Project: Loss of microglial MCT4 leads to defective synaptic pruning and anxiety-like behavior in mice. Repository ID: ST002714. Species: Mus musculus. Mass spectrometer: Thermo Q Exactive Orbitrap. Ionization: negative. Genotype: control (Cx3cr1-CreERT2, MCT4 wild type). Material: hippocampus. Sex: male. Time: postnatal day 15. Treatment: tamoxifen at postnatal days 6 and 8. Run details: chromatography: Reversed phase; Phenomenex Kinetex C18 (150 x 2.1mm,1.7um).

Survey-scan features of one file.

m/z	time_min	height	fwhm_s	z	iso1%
279.233	2.66	1.3e6	2	1	21
329.248	2.66	2.5e5	2	1	21
134.893	2.67	6.0e5	9	-	-
117.927	2.67	2.3e5	7	-	-
136.890	2.67	1.9e5	15	-	-
241.217	2.68	1.4e5	3	1	16
305.248	2.73	4.7e5	2	1	20
241.217	2.73	3.0e5	2	1	15
106.040	2.79	8.2e5	3	-	-
305.248	2.82	1.5e5	2	1	24
331.264	2.83	4.3e5	2	1	23
533.406	2.87	3.0e5	14	1	36
106.039	2.88	2.2e6	5	-	-
92.024	2.89	1.8e5	8	-	-
106.039	2.91	1.7e6	2	-	-
255.232	2.94	7.8e6	2	1	17
585.528	2.94	5.9e5	3	1	46
351.220	2.94	2.0e5	3	1	16
281.248	2.98	6.9e6	2	1	20
611.543	2.98	4.5e5	2	1	43
377.236	2.98	1.4e5	2	1	18
83.023	2.99	5.8e5	8	-	-
99.018	2.99	1.4e5	6	-	-
116.024	2.99	1.3e5	7	-	-
116.927	3.00	1.7e6	8	-	-
122.035	3.01	1.6e5	11	-	-
124.014	3.01	1.1e5	10	-	-
90.008	3.02	3.1e5	2	-	-
93.008	3.02	1.7e5	1	-	-
108.019	3.02	1.6e5	1	-	-
307.264	3.04	1.9e5	2	1	21
365.264	3.07	9.8e5	46	1	22
116.927	3.07	2.3e6	5	-	-
269.248	3.10	1.1e5	3	1	20
116.927	3.12	1.9e6	4	-	-
269.248	3.19	1.3e5	2	1	17
106.039	3.22	3.6e6	3	-	-
106.039	3.24	4.2e6	3	-	-
116.927	3.24	2.7e6	15	-	-
117.927	3.24	3.8e5	28	-	-
